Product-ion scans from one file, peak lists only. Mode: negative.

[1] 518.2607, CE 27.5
<peaks>
59.0125 <2>
61.9870 <100>
</peaks>

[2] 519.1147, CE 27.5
<peaks>
57.0334 <11>
59.0125 <9>
61.9870 <5>
71.0126 <9>
72.9918 <5>
75.0075 <7>
85.0283 <100>
93.0333 <11>
119.0493 <10>
129.0181 <13>
143.0492 <9>
147.0292 <21>
163.0390 <8>
191.0190 <56>
209.0295 <17>
265.0866 <8>
327.0872 <65>
328.0908 <8>
</peaks>

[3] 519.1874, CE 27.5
<peaks>
59.0125 <13>
71.0126 <10>
73.0282 <4>
85.0283 <4>
89.0232 <6>
101.0233 <7>
113.0233 <3>
117.0335 <30>
119.0491 <10>
134.0363 <4>
145.0286 <100>
146.0319 <5>
153.0547 <2>
161.0232 <2>
163.0392 <14>
165.0911 <5>
193.0500 <7>
519.1863 <43>
</peaks>

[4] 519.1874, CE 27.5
<peaks>
59.0125 <35>
71.0126 <36>
85.0283 <15>
89.0232 <18>
101.0232 <23>
117.0335 <25>
121.0285 <14>
145.0286 <82>
160.0157 <25>
161.0235 <26>
163.0392 <16>
165.0914 <20>
175.0393 <27>
181.0861 <20>
337.0932 <16>
342.1105 <25>
357.1342 <41>
519.1888 <100>
</peaks>

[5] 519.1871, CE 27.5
<peaks>
59.0125 <83>
71.0125 <41>
72.9918 <22>
73.0282 <23>
85.0283 <16>
89.0232 <29>
101.0233 <45>
103.0389 <14>
131.0341 <13>
132.0207 <20>
134.0364 <32>
145.0286 <26>
160.0157 <91>
161.0236 <13>
163.0604 <29>
175.0392 <97>
193.0500 <31>
519.1874 <100>
</peaks>

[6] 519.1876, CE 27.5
<peaks>
59.0125 <21>
71.0126 <7>
73.0282 <6>
117.0336 <11>
132.0207 <19>
134.0363 <19>
145.0286 <30>
160.0157 <89>
161.0221 <8>
166.0627 <33>
175.0392 <100>
176.0425 <6>
181.0863 <18>
193.0499 <16>
195.0658 <5>
337.0928 <56>
338.0972 <6>
519.1883 <52>
</peaks>

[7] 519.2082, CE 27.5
<peaks>
59.0125 <100>
61.9870 <17>
71.0125 <58>
72.9919 <21>
73.0282 <17>
85.0283 <16>
89.0232 <49>
99.0076 <10>
101.0233 <31>
113.0234 <13>
125.0233 <16>
131.0340 <15>
145.0285 <15>
149.0448 <29>
160.0160 <11>
161.0237 <15>
175.0393 <14>
293.0880 <13>
</peaks>

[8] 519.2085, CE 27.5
<peaks>
59.0125 <100>
61.9870 <17>
71.0126 <80>
73.0282 <22>
85.0282 <29>
89.0232 <59>
101.0232 <55>
113.0233 <22>
121.1013 <21>
131.0340 <16>
145.0282 <18>
149.0446 <31>
153.0549 <16>
163.0606 <15>
165.0914 <77>
293.0877 <22>
313.1657 <36>
459.2243 <54>
</peaks>

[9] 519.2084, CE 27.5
<peaks>
59.0125 <87>
61.9870 <12>
71.0126 <51>
72.9918 <16>
85.0285 <11>
89.0232 <60>
101.0232 <29>
113.0233 <11>
121.1012 <39>
125.0235 <12>
131.0339 <27>
133.0285 <14>
145.0284 <16>
149.0446 <31>
161.0237 <33>
165.0912 <100>
191.0550 <15>
293.0891 <14>
</peaks>

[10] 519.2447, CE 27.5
<peaks>
59.0125 <100>
71.0125 <42>
72.9918 <16>
73.0282 <25>
85.0282 <19>
89.0233 <29>
101.0232 <45>
103.0389 <14>
119.0340 <12>
131.0341 <15>
132.0207 <19>
134.0363 <27>
145.0286 <16>
160.0158 <91>
163.0604 <35>
175.0393 <85>
193.0499 <23>
205.0709 <14>
</peaks>

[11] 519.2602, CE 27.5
<peaks>
59.0126 <3>
71.0126 <2>
85.0282 <1>
101.0232 <2>
117.0335 <27>
118.0367 <1>
119.0492 <6>
145.0286 <100>
146.0320 <5>
163.0392 <5>
489.1946 <1>
519.2593 <56>
</peaks>

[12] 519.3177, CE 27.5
<peaks>
55.0176 <2>
57.0332 <2>
59.0125 <19>
61.9870 <2>
71.0126 <22>
73.0282 <6>
83.0126 <5>
85.0283 <13>
85.9996 <2>
89.0232 <4>
95.0126 <2>
99.0074 <2>
101.0233 <14>
113.0234 <6>
117.0335 <2>
125.0235 <3>
145.0286 <5>
519.3181 <100>
</peaks>

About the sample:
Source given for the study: Cinnamomum camphora
Acquired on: Q Exactive
Title: Reference metabolome of Cinnamomum camphora, several tissues, redundant spectra removed
